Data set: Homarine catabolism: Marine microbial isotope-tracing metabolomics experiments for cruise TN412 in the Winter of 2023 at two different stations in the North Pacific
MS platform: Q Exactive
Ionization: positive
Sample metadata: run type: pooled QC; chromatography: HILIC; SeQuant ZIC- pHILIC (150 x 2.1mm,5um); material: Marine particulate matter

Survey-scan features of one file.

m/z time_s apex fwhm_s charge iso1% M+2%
354.051 743 4.6e4 10 - - -
95.050 744 7.4e4 6 - - -
88.076 745 2.5e5 34 - - -
60.058 745 6.2e4 7 - - -
212.938 745 4.7e4 45 - - -
178.123 745 4.2e4 70 - - -
169.046 745 3.2e4 12 - - -
210.097 747 4.9e4 10 - - -
112.051 748 3.7e4 8 - - -
237.018 749 4.2e4 11 - - -
203.114 749 3.2e4 13 - - -
238.052 749 9.9e4 10 1 22 31
140.021 749 7.0e4 177 - - -
180.062 751 1.8e5 11 1 17 14
94.546 751 1.3e5 34 - - -
190.071 751 1.1e5 11 - - -
60.058 751 4.6e4 5 - - -
437.997 751 3.3e4 50 - - -
82.538 752 2.6e5 19 - - -
233.124 752 5.0e4 12 - - -
216.063 753 3.6e5 10 - - -
105.111 753 1.1e5 23 - - -
146.980 753 7.4e4 129 - - -
279.059 753 4.6e4 8 - - -
238.033 753 3.4e4 9 - - -
118.062 755 1.4e5 11 - - -
168.079 755 9.1e4 17 - - -
95.050 755 8.2e4 11 - - -
85.042 755 3.8e4 6 - - -
238.046 755 3.6e4 13 - - -
349.124 756 1.1e5 8 - - -
233.113 756 5.2e4 12 - - -
274.069 757 8.6e4 8 - - -
202.071 757 4.0e4 10 - - -
157.061 757 3.9e4 8 - - -
112.051 757 3.6e4 19 - - -
202.108 757 3.4e4 10 - - -
151.071 758 1.3e5 5 - - -
106.087 758 7.0e4 82 - - -
114.128 758 3.2e4 19 - - -
113.109 759 8.7e4 12 - - -
246.156 761 1.8e5 11 - - -
233.039 761 1.7e5 12 - - -
291.029 761 8.1e4 11 - - -
171.077 761 7.5e4 9 - - -
133.060 761 5.5e4 8 - - -
308.041 761 5.3e4 12 - - -
134.064 761 5.1e4 12 - - -
106.069 761 5.0e4 10 - - -
336.053 761 4.7e4 10 - - -
103.059 761 4.7e4 10 - - -
293.065 761 4.1e4 9 - - -
170.043 761 3.8e4 5 - - -
188.067 761 3.6e4 10 - - -
327.038 761 3.3e4 10 - - -
131.047 762 2.1e5 10 1 16 -
151.071 762 2.1e5 7 - - -
136.064 762 1.7e5 7 - - -
292.063 762 1.2e5 11 - - -
317.083 762 9.6e4 7 - - -
365.106 762 6.7e4 10 - - -
165.051 762 6.5e4 13 - - -
339.066 762 5.5e4 6 - - -
85.029 762 4.8e4 11 - - -
357.027 762 4.6e4 9 - - -
131.034 762 4.2e4 8 - - -
268.061 762 3.6e4 8 - - -
336.326 762 3.3e4 66 - - -
257.267 762 3.3e4 42 - - -
285.145 763 2.6e5 14 2 30 -
135.067 763 2.4e5 10 - - -
88.058 763 2.3e5 10 - - -
252.083 763 2.2e5 11 1 21 16
89.055 763 2.1e5 10 - - -
153.071 763 1.7e5 10 - - -
73.533 763 6.8e4 7 - - -
103.052 763 4.2e4 9 - - -
353.936 763 4.1e4 32 - - -
152.074 764 1.8e5 10 - - -
85.042 764 1.8e5 11 - - -
227.034 764 1.3e5 12 - - -
229.067 764 1.0e5 12 - - -
107.066 764 4.3e4 10 - - -
87.049 764 3.9e4 9 - - -
135.060 764 3.7e4 9 - - -
152.068 765 1.2e5 10 - - -
218.150 765 5.6e4 14 - - -
60.058 765 5.5e4 20 - - -
249.016 765 4.1e4 8 - - -
294.061 765 3.7e4 11 - - -
159.077 765 3.0e5 10 - - -
234.078 765 1.8e5 12 - - -
94.546 765 1.3e5 12 - - -
270.148 765 5.3e4 20 - - -
276.167 765 4.8e4 13 - - -
399.145 765 4.2e4 13 - - -
522.203 765 3.8e4 19 - - -
350.053 765 3.4e4 11 - - -
236.113 766 1.3e5 11 - - -
95.050 766 8.2e4 11 - - -
